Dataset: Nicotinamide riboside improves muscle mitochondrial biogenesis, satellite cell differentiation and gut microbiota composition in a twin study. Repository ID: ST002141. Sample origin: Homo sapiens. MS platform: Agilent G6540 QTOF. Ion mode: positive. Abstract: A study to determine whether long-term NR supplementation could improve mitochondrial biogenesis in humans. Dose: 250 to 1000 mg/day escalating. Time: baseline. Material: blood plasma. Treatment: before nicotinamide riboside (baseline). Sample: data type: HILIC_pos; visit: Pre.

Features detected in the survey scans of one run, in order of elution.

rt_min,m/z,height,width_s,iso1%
1.02,274.202,1.8e3,4,21
1.02,331.234,8.6e2,5,-
1.02,724.543,8.5e2,5,-
1.02,193.141,4.7e2,4,-
1.02,649.527,3.9e2,5,-
1.03,828.435,6.9e2,5,-
1.03,1434.166,5.7e2,2,-
1.03,708.495,5.6e2,18,-
1.03,173.167,4.8e2,4,-
1.04,793.467,8.9e2,5,59
1.04,792.459,8.1e2,4,-
1.04,590.451,6.3e2,4,-
1.04,1432.155,6.1e2,4,-
1.04,802.491,5.9e2,5,-
1.05,779.538,8.5e2,3,-
1.05,102.066,7.5e2,2,-
1.05,1402.110,6.3e2,3,87
1.06,699.542,1.7e3,6,53
1.06,723.540,1.4e3,7,-
1.06,394.208,1.2e3,4,-
1.06,1461.136,6.8e2,4,-
1.06,803.663,5.5e2,5,-
1.06,273.221,4.0e2,8,-
1.06,219.987,3.9e2,4,-
1.07,356.192,2.2e3,3,-
1.07,1378.108,1.2e3,3,71
1.07,739.514,1.0e3,6,52
1.07,361.144,7.5e2,4,-
1.07,829.676,5.1e2,7,-
1.07,513.817,4.7e2,6,-
1.07,119.090,4.6e2,12,-
1.08,713.499,1.1e3,5,53
1.08,1376.087,8.2e2,3,57
1.08,113.107,7.1e2,4,-
1.08,239.146,6.5e2,4,-
1.08,251.153,5.2e2,4,-
1.08,396.353,5.1e2,7,-
1.08,181.170,5.0e2,18,-
1.08,1350.077,4.5e2,3,-
1.08,472.374,3.8e2,6,-
1.09,697.525,1.6e3,4,35
1.09,248.168,1.3e3,3,-
1.09,707.491,9.0e2,15,-
1.09,363.311,7.6e2,25,-
1.09,562.422,6.5e2,5,-
1.09,542.430,4.7e2,5,-
1.10,377.186,1.5e3,3,39
1.10,237.232,5.6e2,8,-
1.10,766.568,5.3e2,12,-
1.10,150.127,5.0e2,13,-
1.10,206.189,4.6e2,6,-
1.10,347.314,4.4e2,17,-
1.10,319.284,3.8e2,5,-
1.11,566.427,1.5e3,4,-
1.11,370.249,9.9e2,5,-
1.11,199.082,9.4e2,7,-
1.11,266.224,8.2e2,9,-
1.11,322.285,7.9e2,15,-
1.11,234.221,7.0e2,3,-
1.11,193.142,6.9e2,9,-
1.11,695.507,5.1e2,4,-
1.11,100.111,3.8e2,3,-
1.12,488.277,2.0e3,4,26
1.12,281.223,1.0e3,3,-
1.12,428.334,7.7e2,7,-
1.12,899.635,7.6e2,4,75
1.12,288.218,7.6e2,7,-
1.12,481.361,5.1e2,5,-
1.13,358.259,2.3e3,4,23
1.13,483.409,1.5e3,48,-
1.13,330.226,1.1e3,4,-
1.13,921.615,8.7e2,4,61
1.13,185.092,8.4e2,2,-
1.13,203.063,7.0e2,19,-
1.13,659.510,6.6e2,6,62
1.13,213.196,6.1e2,15,-
1.13,434.781,5.2e2,6,-
1.13,496.377,4.7e2,4,-
1.13,572.459,4.6e2,6,-
1.13,669.493,4.4e2,3,-
1.13,331.230,4.2e2,3,-
1.13,298.198,4.1e2,4,-
1.14,472.303,1.8e3,4,37
1.14,164.104,8.8e2,3,-
1.14,591.319,6.6e2,4,-
1.14,309.297,5.9e2,23,-
1.14,128.106,5.1e2,13,-
1.14,528.435,4.0e2,10,-
1.14,185.167,3.8e2,8,-
1.15,645.495,2.3e3,4,32
1.15,588.365,1.4e3,4,-
1.15,143.120,1.0e3,8,-
1.15,633.494,9.8e2,4,-
1.15,122.081,7.0e2,15,-
1.15,142.096,4.7e2,15,-
1.15,290.284,4.2e2,7,-
1.15,365.343,4.1e2,6,-
1.15,169.133,4.1e2,5,-
1.16,315.264,1.3e3,4,-
1.16,398.374,8.6e2,11,-
1.16,74.096,8.3e2,2,-
1.16,358.092,5.3e2,21,-
1.16,256.174,4.2e2,8,-
1.16,289.293,4.2e2,6,-
1.17,585.375,1.2e3,2,-
1.17,297.253,8.6e2,4,-
1.17,174.149,8.4e2,5,-
1.17,282.279,7.4e2,15,-
1.17,168.122,5.5e2,17,-
1.17,223.216,4.4e2,15,-
1.17,334.309,4.4e2,7,-
1.17,252.210,4.2e2,7,-
1.18,572.370,1.6e3,5,34
1.18,302.197,1.2e3,3,-
1.18,301.120,7.6e2,5,-
1.18,213.140,6.4e2,5,-
1.18,608.464,6.0e2,4,-
1.18,116.107,5.3e2,6,-
1.19,346.258,8.1e2,5,-
1.19,64.015,5.9e2,11,-
1.19,214.181,4.8e2,13,-
1.19,365.345,4.5e2,13,-
1.20,151.096,2.0e3,17,-
1.20,676.285,1.4e3,3,48
1.20,606.452,1.2e3,3,46
1.20,538.387,1.0e3,4,-
1.20,336.317,1.0e3,13,34
1.20,617.465,7.2e2,4,-
1.20,409.373,6.8e2,7,-
1.20,328.211,5.7e2,4,-
1.20,325.199,5.3e2,8,-
1.21,566.323,1.7e3,4,30
1.21,1087.672,9.5e2,2,-
1.21,613.253,9.3e2,5,-
1.21,585.477,5.1e2,23,-
1.21,440.383,4.5e2,12,-
1.21,406.202,3.8e2,13,-
1.21,255.209,3.8e2,7,-
1.22,562.326,1.9e3,4,39
1.22,132.102,1.5e3,34,-
1.22,536.370,1.1e3,4,-
1.22,580.433,8.5e2,5,-
1.22,623.290,7.6e2,2,-
1.22,606.447,7.3e2,7,-
1.22,615.262,5.1e2,4,-
1.22,299.140,5.1e2,7,-
1.22,385.351,4.9e2,9,-
1.22,785.650,4.1e2,4,-
1.22,352.321,3.8e2,6,-
1.23,1066.693,1.7e3,3,-
1.23,732.341,9.4e2,2,-
1.23,1023.677,9.1e2,2,-
1.23,154.050,7.8e2,2,-
1.23,195.148,7.0e2,17,-
1.23,557.446,6.3e2,60,-
1.23,408.331,5.1e2,16,-
1.24,560.310,2.0e3,5,39
1.24,504.346,1.6e3,4,42
1.24,105.954,1.4e3,14,-
1.24,312.326,1.1e3,34,-
1.24,621.273,6.4e2,4,-
1.24,721.582,6.3e2,4,-
1.24,378.327,6.1e2,11,-
1.24,364.143,4.7e2,11,-
1.25,611.244,1.2e3,2,47
1.25,585.375,8.1e2,4,-
1.25,122.054,6.4e2,13,-
1.25,600.333,5.2e2,3,-
1.25,90.935,4.5e2,16,-
1.25,277.197,4.3e2,5,-
1.26,593.332,2.2e3,4,34
1.26,578.416,1.5e3,4,-
1.26,719.569,1.3e3,7,-
1.26,181.133,8.0e2,10,-
1.26,591.447,7.7e2,4,-
1.26,257.222,6.7e2,15,-
1.26,576.404,5.6e2,4,-
1.26,422.348,5.1e2,7,-
1.26,600.399,4.4e2,2,-
1.27,717.555,1.4e3,4,51
1.27,502.328,1.1e3,5,53
1.27,619.258,1.0e3,4,-
1.27,590.456,1.0e3,4,-
1.27,1029.687,9.8e2,2,-
1.27,609.228,9.5e2,3,35
1.27,428.337,8.8e2,14,-
1.27,999.675,8.6e2,4,-
1.27,171.149,6.6e2,16,-
1.27,245.193,4.2e2,7,-
1.27,325.203,4.2e2,9,-
1.27,746.565,4.1e2,9,-
1.27,169.134,3.8e2,6,-
1.27,283.173,3.8e2,12,-
1.28,558.296,2.0e3,3,33
1.28,244.191,1.4e3,16,-
1.28,598.383,1.3e3,3,-
1.28,199.129,9.5e2,5,-
1.28,147.983,6.1e2,10,-
1.28,710.207,5.2e2,15,-
1.28,122.053,4.9e2,10,-
1.28,185.164,4.1e2,5,-
1.29,566.451,1.5e3,4,-
1.29,152.071,1.4e3,3,-
1.29,466.327,1.0e3,4,-
1.29,585.228,1.0e3,4,-
1.29,1005.685,9.4e2,2,-
1.29,381.339,6.9e2,7,-
1.29,271.166,5.3e2,3,-
1.29,396.331,4.4e2,10,-
1.29,1279.918,4.4e2,6,-
1.30,128.081,1.3e3,2,-
1.30,595.256,1.3e3,4,49
1.30,574.317,1.2e3,3,30
1.30,1038.659,9.7e2,5,-
1.30,1253.901,6.7e2,2,-
1.30,195.185,4.6e2,20,-
1.31,601.266,9.1e2,6,54
1.31,243.134,7.4e2,10,-
1.31,691.536,6.5e2,3,-
1.31,679.511,6.0e2,21,-
1.31,1096.601,5.9e2,3,42
1.31,150.128,5.1e2,9,-
1.31,300.201,4.4e2,20,-
1.32,590.322,9.5e2,2,-
1.32,592.334,8.8e2,2,-
1.32,720.573,8.0e2,7,-
1.32,528.433,3.9e2,5,-
1.33,272.185,1.9e3,2,-
1.33,1037.655,1.6e3,5,-
1.33,582.295,1.5e3,3,-
1.33,167.094,9.7e2,3,-
1.33,1062.657,9.0e2,3,-
1.33,590.381,8.9e2,3,-
1.34,776.509,6.1e2,4,-
1.34,347.313,5.5e2,7,-
1.34,474.243,4.6e2,3,-
1.34,643.256,4.4e2,2,-
1.34,292.158,4.3e2,5,-
1.34,562.422,4.0e2,4,-
1.35,562.326,1.6e3,4,46
1.35,623.285,5.8e2,4,-
1.35,72.044,5.6e2,6,-
1.35,322.282,4.2e2,7,-
1.36,1591.067,1.7e3,3,62
1.36,172.119,1.5e3,4,-
1.36,152.022,7.4e2,2,-
1.37,1589.053,1.4e3,3,67
1.37,536.408,1.4e3,4,36
1.37,302.197,1.2e3,3,-
1.37,136.049,1.0e3,4,-
1.37,87.092,6.5e2,4,-
1.37,231.146,4.1e2,6,-
1.38,672.288,2.1e3,4,-
1.38,1072.172,6.8e2,3,-
1.38,699.345,4.8e2,3,-
1.39,396.162,1.3e3,2,-
1.39,217.015,1.2e3,6,-
1.39,621.273,8.0e2,3,-
1.39,1085.659,7.4e2,6,-
1.39,526.867,7.3e2,5,-
1.39,339.290,7.2e2,4,-
1.39,1587.036,7.0e2,4,106
1.39,219.013,7.0e2,4,-
1.39,534.354,6.8e2,6,-
1.39,1081.656,5.3e2,3,-
1.39,1281.929,4.1e2,16,-
1.40,287.234,7.4e2,3,-
1.40,1055.702,6.8e2,2,-
1.40,1051.676,6.7e2,2,-
1.40,292.049,6.2e2,5,-
1.40,1585.015,6.0e2,3,-
1.40,1303.920,5.0e2,7,-
1.40,811.609,4.7e2,4,-
1.40,322.288,4.6e2,4,-
1.40,1054.691,4.3e2,5,-
1.40,580.408,4.2e2,3,-
1.41,585.271,1.9e3,3,47
1.41,987.641,1.8e3,3,-
1.41,1561.016,1.8e3,2,79
1.41,532.338,8.6e2,3,-
1.41,619.255,8.3e2,3,-
1.41,1279.914,6.8e2,7,57
1.41,330.227,5.8e2,4,-
1.41,702.542,4.7e2,4,-
1.41,364.306,4.6e2,6,-
1.41,271.166,4.4e2,3,-
1.41,1107.622,4.0e2,2,-
1.42,1558.999,1.9e3,2,-
1.42,1104.601,1.3e3,3,-
1.42,964.640,5.5e2,3,-
1.42,688.519,4.9e2,23,-
1.42,285.296,3.8e2,7,-
1.42,213.195,3.7e2,5,-
1.44,1054.633,1.1e3,2,-
1.44,1043.139,1.1e3,2,-
1.44,1539.028,9.5e2,2,61
1.44,578.391,6.3e2,4,-
1.44,1277.899,5.2e2,6,-
1.44,762.583,4.0e2,4,-
1.45,104.107,1.0e3,6,-
1.45,1532.986,9.5e2,3,74
1.45,283.237,7.2e2,4,-
1.45,257.113,6.1e2,9,-
1.45,1081.596,5.1e2,2,-
1.45,782.964,4.6e2,4,116
1.45,582.423,4.0e2,3,-
1.46,1031.133,1.1e3,4,35
1.46,142.087,1.1e3,7,-
1.46,1030.128,9.6e2,4,-
1.46,1278.902,6.9e2,3,-
1.46,670.327,6.8e2,4,-
1.46,599.439,6.2e2,4,-
1.46,1525.966,3.8e2,2,-
1.47,1508.984,2.2e3,2,60
1.47,554.393,2.0e3,4,40
1.47,1018.128,1.7e3,2,82
1.47,251.185,5.8e2,14,-
1.48,384.773,2.0e3,4,33
1.48,595.257,2.0e3,4,34
1.48,1044.586,1.5e3,4,48
1.48,770.464,8.0e2,3,126
1.48,1253.904,7.1e2,5,-
1.48,1255.914,4.7e2,4,-
1.49,1011.637,1.4e3,3,61
1.49,1484.988,9.9e2,3,61
1.49,1080.563,7.8e2,2,64
1.49,506.354,7.7e2,6,-
1.49,540.301,7.1e2,4,-
1.49,523.297,6.6e2,3,61
1.49,781.552,5.0e2,6,-
1.49,585.482,4.0e2,13,-
1.50,987.640,2.2e3,4,50
1.50,208.134,1.8e3,4,-
1.50,476.313,6.5e2,5,-
1.50,1000.643,3.9e2,2,-
1.51,975.643,1.6e3,2,-
1.51,1001.661,1.6e3,5,60
1.51,504.306,1.2e3,4,-
1.51,585.226,9.4e2,4,-
1.51,532.282,8.6e2,5,-
1.51,170.128,4.6e2,8,-
1.51,704.573,4.3e2,7,-
1.51,309.294,4.2e2,5,-
1.52,640.317,1.9e3,4,33
1.52,364.143,6.4e2,4,-
1.52,229.199,6.0e2,13,-
1.52,220.133,5.6e2,4,-
1.52,631.176,5.4e2,2,-
1.52,575.320,5.1e2,5,-
1.52,158.103,4.8e2,7,-
1.52,834.596,4.2e2,5,-
1.53,132.102,2.0e3,7,-
1.53,492.309,1.8e3,6,-
1.53,377.326,1.6e3,15,-
1.53,399.163,1.1e3,2,-
1.53,480.309,1.0e3,3,-
1.53,200.165,3.8e2,7,-
1.54,154.062,1.9e3,3,-
1.54,181.083,1.3e3,2,-
1.54,504.343,1.2e3,6,-
1.54,632.181,7.8e2,2,-
1.54,711.101,7.2e2,6,-
1.54,307.143,5.3e2,4,-
1.54,630.182,4.6e2,6,-
1.55,159.027,1.0e3,3,-
1.55,119.089,4.8e2,4,-
1.55,811.600,4.4e2,15,-
1.55,515.413,4.4e2,18,-
1.56,358.092,6.5e2,6,-
1.56,813.011,5.8e2,3,-
1.56,440.382,5.2e2,23,-
1.56,282.280,5.0e2,7,-
1.56,237.233,4.7e2,12,-
1.56,213.141,4.5e2,8,-
1.56,229.196,4.5e2,6,-
1.57,664.457,1.3e3,105,-
1.57,480.343,1.3e3,4,-
1.57,158.154,1.2e3,29,-
1.57,188.070,9.4e2,2,-
1.57,935.612,8.9e2,3,-
1.57,434.201,6.9e2,4,-
1.57,195.149,6.6e2,20,-
1.57,815.007,6.3e2,6,-
1.57,312.160,6.3e2,4,-
1.57,266.112,6.1e2,2,-
1.57,507.267,5.9e2,5,-
1.57,301.118,5.1e2,13,-
1.57,385.350,4.3e2,7,-
1.57,585.476,3.9e2,14,-
1.57,532.437,3.8e2,26,-
1.58,506.266,1.0e3,4,-
1.58,195.185,7.6e2,9,-
1.58,168.123,7.3e2,11,-
1.58,391.286,4.9e2,10,-
1.58,629.177,4.7e2,5,-
1.58,683.076,4.6e2,3,-
1.58,230.177,4.3e2,5,-
1.58,155.119,3.9e2,6,-
1.59,244.155,2.2e3,4,-
1.59,146.026,7.1e2,5,-
